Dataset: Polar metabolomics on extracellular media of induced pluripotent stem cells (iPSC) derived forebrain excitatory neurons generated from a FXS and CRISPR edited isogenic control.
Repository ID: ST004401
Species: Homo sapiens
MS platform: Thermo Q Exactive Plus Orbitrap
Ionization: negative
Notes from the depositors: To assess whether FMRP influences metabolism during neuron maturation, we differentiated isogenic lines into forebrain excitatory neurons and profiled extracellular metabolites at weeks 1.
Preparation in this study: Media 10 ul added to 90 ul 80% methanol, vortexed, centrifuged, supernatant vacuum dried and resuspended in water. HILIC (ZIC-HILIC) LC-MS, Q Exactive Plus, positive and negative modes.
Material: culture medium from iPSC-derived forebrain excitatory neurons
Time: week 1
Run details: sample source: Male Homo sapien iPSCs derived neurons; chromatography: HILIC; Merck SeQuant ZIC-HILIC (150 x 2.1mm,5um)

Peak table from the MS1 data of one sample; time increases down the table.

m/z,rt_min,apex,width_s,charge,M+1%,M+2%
147.075,0.72,5.1e4,42,-,-,-
186.067,0.72,5.0e4,22,-,-,-
144.043,0.72,4.9e4,9,-,-,-
85.003,0.72,4.4e4,6,-,-,-
204.052,0.72,4.4e4,12,-,-,-
188.065,0.72,4.3e4,13,-,-,-
107.031,0.72,4.3e4,12,-,-,-
271.131,0.72,3.9e4,9,-,-,-
106.004,0.72,3.5e4,20,-,-,-
221.068,0.72,3.5e4,6,-,-,-
145.014,0.72,3.0e4,7,-,-,-
96.976,0.72,2.9e4,6,-,-,-
73.016,0.74,8.9e4,115,-,-,-
199.081,0.74,7.2e4,45,-,-,-
172.957,0.74,7.2e4,86,-,-,-
215.068,0.74,6.8e4,95,-,-,-
190.081,0.74,5.9e4,16,-,-,-
160.087,0.74,4.5e4,13,-,-,-
95.979,0.74,4.1e4,7,-,-,-
111.008,0.74,3.4e4,6,-,-,-
117.020,0.76,2.1e5,6,-,-,-
122.966,0.76,5.6e4,23,-,-,-
214.092,0.76,3.9e4,9,-,-,-
222.063,0.76,3.3e4,6,-,-,-
229.092,0.76,3.1e4,7,-,-,-
178.081,0.81,4.9e4,12,-,-,-
82.048,0.81,3.7e4,9,-,-,-
112.998,0.84,3.5e4,16,-,-,-
129.045,0.86,4.9e4,17,-,-,-
174.049,0.86,4.0e4,6,-,-,-
204.052,0.86,3.6e4,6,-,-,-
103.998,0.86,3.5e4,9,-,-,-
228.100,0.86,3.2e4,6,-,-,-
117.020,0.89,1.8e5,6,-,-,-
128.071,0.89,3.1e4,6,-,-,-
145.015,0.91,3.7e4,6,-,-,-
94.037,0.93,3.9e4,13,-,-,-
182.056,0.93,3.8e4,10,-,-,-
85.003,0.93,3.2e4,7,-,-,-
164.890,0.93,3.0e4,6,-,-,-
185.070,0.96,5.1e4,13,-,-,-
148.014,0.96,4.2e4,6,-,-,-
211.082,0.96,3.7e4,9,-,-,-
85.998,0.96,3.7e4,6,-,-,-
120.043,0.96,3.7e4,6,-,-,-
203.076,0.96,3.4e4,6,-,-,-
190.081,0.98,4.6e4,31,-,-,-
188.046,0.98,4.5e4,17,-,-,-
117.020,1.01,1.9e5,7,-,-,-
168.041,1.01,6.9e4,45,-,-,-
122.966,1.01,5.6e4,48,-,-,-
179.093,1.01,4.8e4,50,-,-,-
192.041,1.01,4.5e4,19,-,-,-
171.030,1.03,5.6e4,12,-,-,-
141.020,1.03,5.3e4,22,-,-,-
135.044,1.03,4.8e4,29,-,-,-
143.070,1.03,4.7e4,7,-,-,-
163.050,1.03,4.6e4,17,-,-,-
181.072,1.03,4.6e4,10,-,-,-
134.059,1.03,4.6e4,10,-,-,-
90.970,1.03,4.6e4,15,-,-,-
145.059,1.03,4.6e4,22,-,-,-
214.092,1.03,4.3e4,19,-,-,-
126.055,1.03,3.8e4,17,-,-,-
106.075,1.03,3.6e4,19,-,-,-
188.939,1.03,3.5e4,6,-,-,-
112.984,1.05,5.1e4,38,-,-,-
174.086,1.05,4.8e4,16,-,-,-
157.086,1.05,4.5e4,6,-,-,-
139.006,1.05,4.4e4,9,-,-,-
188.065,1.05,4.3e4,10,-,-,-
176.065,1.08,7.2e4,42,-,-,-
139.014,1.08,7.1e4,61,-,-,-
215.057,1.08,6.9e4,45,-,-,-
199.081,1.08,6.6e4,58,-,-,-
217.084,1.08,6.3e4,57,-,-,-
147.075,1.08,6.2e4,9,-,-,-
107.060,1.08,5.7e4,45,-,-,-
216.052,1.08,5.6e4,55,-,-,-
201.041,1.08,5.4e4,61,-,-,-
199.098,1.08,5.3e4,51,-,-,-
175.098,1.08,5.2e4,9,-,-,-
83.032,1.08,4.7e4,15,-,-,-
173.065,1.08,4.5e4,20,-,-,-
221.068,1.08,4.5e4,4,-,-,-
107.031,1.08,4.4e4,19,-,-,-
168.077,1.08,4.2e4,16,-,-,-
232.120,1.08,3.0e4,7,-,-,-
117.020,1.10,2.0e5,7,-,-,-
115.003,1.10,8.7e4,106,-,-,-
136.998,1.10,5.7e4,32,-,-,-
99.055,1.10,5.6e4,7,-,-,-
109.051,1.10,5.0e4,16,-,-,-
103.029,1.10,4.8e4,9,-,-,-
208.062,1.10,4.5e4,25,-,-,-
163.025,1.10,4.3e4,13,-,-,-
82.048,1.10,3.8e4,7,-,-,-
108.027,1.10,3.7e4,6,-,-,-
165.066,1.10,3.1e4,9,-,-,-
95.979,1.13,4.8e4,20,-,-,-
152.038,1.13,4.5e4,17,-,-,-
85.039,1.13,4.5e4,19,-,-,-
123.038,1.13,4.4e4,31,-,-,-
153.041,1.13,3.3e4,7,-,-,-
126.055,1.15,3.8e4,7,-,-,-
207.052,1.15,3.1e4,6,-,-,-
167.107,1.18,4.0e4,6,-,-,-
110.071,1.22,4.8e4,35,-,-,-
211.081,1.22,4.6e4,13,-,-,-
120.032,1.22,4.3e4,16,-,-,-
158.081,1.22,3.9e4,10,-,-,-
228.052,1.22,3.8e4,6,-,-,-
112.014,1.22,3.1e4,6,-,-,-
185.070,1.25,3.7e4,12,-,-,-
213.097,1.25,3.3e4,9,-,-,-
107.038,1.27,1.4e5,6,-,-,-
80.010,1.27,5.4e4,22,-,-,-
93.019,1.27,4.4e4,15,-,-,-
165.018,1.27,4.1e4,20,-,-,-
192.041,1.27,3.7e4,6,-,-,-
221.068,1.27,3.5e4,15,-,-,-
175.025,1.30,4.8e4,52,-,-,-
83.032,1.30,4.6e4,23,-,-,-
133.991,1.30,3.8e4,6,-,-,-
207.052,1.30,3.7e4,7,-,-,-
204.052,1.30,3.3e4,10,-,-,-
167.107,1.30,3.2e4,9,-,-,-
117.020,1.32,1.9e5,12,-,-,-
137.939,1.32,5.6e4,73,-,-,-
90.970,1.32,5.5e4,51,-,-,-
153.066,1.32,4.3e4,19,-,-,-
103.029,1.32,4.1e4,15,-,-,-
144.044,1.32,3.5e4,6,-,-,-
166.025,1.32,3.4e4,7,-,-,-
164.890,1.35,3.4e4,16,-,-,-
163.050,1.35,3.4e4,12,-,-,-
99.925,1.37,3.7e4,7,-,-,-
185.154,1.37,3.3e4,9,-,-,-
290.029,1.37,2.9e4,4,-,-,-
142.050,1.40,5.7e4,45,-,-,-
125.071,1.40,5.1e4,34,-,-,-
157.086,1.40,3.8e4,9,-,-,-
117.020,1.42,1.6e5,6,-,-,-
192.077,1.42,5.8e4,19,-,-,-
199.098,1.42,5.2e4,16,-,-,-
147.075,1.42,5.0e4,13,-,-,-
208.062,1.42,4.8e4,6,-,-,-
198.041,1.42,4.4e4,9,-,-,-
152.038,1.42,4.4e4,15,-,-,-
128.071,1.42,3.3e4,6,-,-,-
323.138,1.42,3.2e4,4,-,-,-
160.087,1.44,4.9e4,19,-,-,-
85.039,1.44,4.6e4,13,-,-,-
147.019,1.44,3.1e4,9,-,-,-
188.065,1.44,3.0e4,6,-,-,-
171.102,1.47,5.2e4,86,-,-,-
139.006,1.47,4.7e4,17,-,-,-
106.036,1.49,7.1e4,16,-,-,-
113.023,1.49,3.8e4,6,-,-,-
139.061,1.52,6.9e4,31,-,-,-
220.101,1.52,4.9e4,12,-,-,-
188.939,1.52,3.7e4,9,-,-,-
268.925,1.52,3.2e4,23,-,-,-
133.991,1.52,3.0e4,9,-,-,-
125.071,1.54,6.1e4,6,-,-,-
135.044,1.54,5.2e4,7,-,-,-
106.048,1.57,8.2e4,41,-,-,-
139.014,1.57,7.0e4,42,-,-,-
176.065,1.57,6.4e4,36,-,-,-
206.068,1.57,5.7e4,29,-,-,-
234.099,1.57,5.3e4,10,-,-,-
134.059,1.57,4.8e4,6,-,-,-
234.063,1.57,3.9e4,4,-,-,-
231.063,1.57,3.1e4,6,-,-,-
190.062,1.64,1.0e5,48,-,-,-
197.057,1.64,7.8e4,13,-,-,-
92.013,1.64,7.5e4,6,-,-,-
215.105,1.64,6.9e4,19,-,-,-
201.041,1.64,6.7e4,31,-,-,-
124.059,1.64,6.5e4,28,-,-,-
120.032,1.64,6.1e4,32,-,-,-
190.081,1.64,6.0e4,29,-,-,-
192.088,1.64,5.7e4,26,-,-,-
199.098,1.64,5.7e4,26,-,-,-
129.045,1.64,5.6e4,12,-,-,-
192.077,1.64,5.6e4,20,-,-,-
168.041,1.64,5.4e4,28,-,-,-
178.081,1.64,5.4e4,6,-,-,-
207.052,1.64,5.2e4,6,-,-,-
93.027,1.64,5.2e4,15,-,-,-
174.086,1.64,4.9e4,19,-,-,-
103.029,1.64,4.9e4,15,-,-,-
181.072,1.64,4.6e4,9,-,-,-
147.075,1.64,4.6e4,10,-,-,-
252.089,1.64,4.5e4,7,-,-,-
221.068,1.64,4.2e4,12,-,-,-
233.104,1.64,3.5e4,6,-,-,-
156.030,1.64,3.5e4,6,-,-,-
108.027,1.64,3.4e4,6,-,-,-
279.112,1.64,3.2e4,4,-,-,-
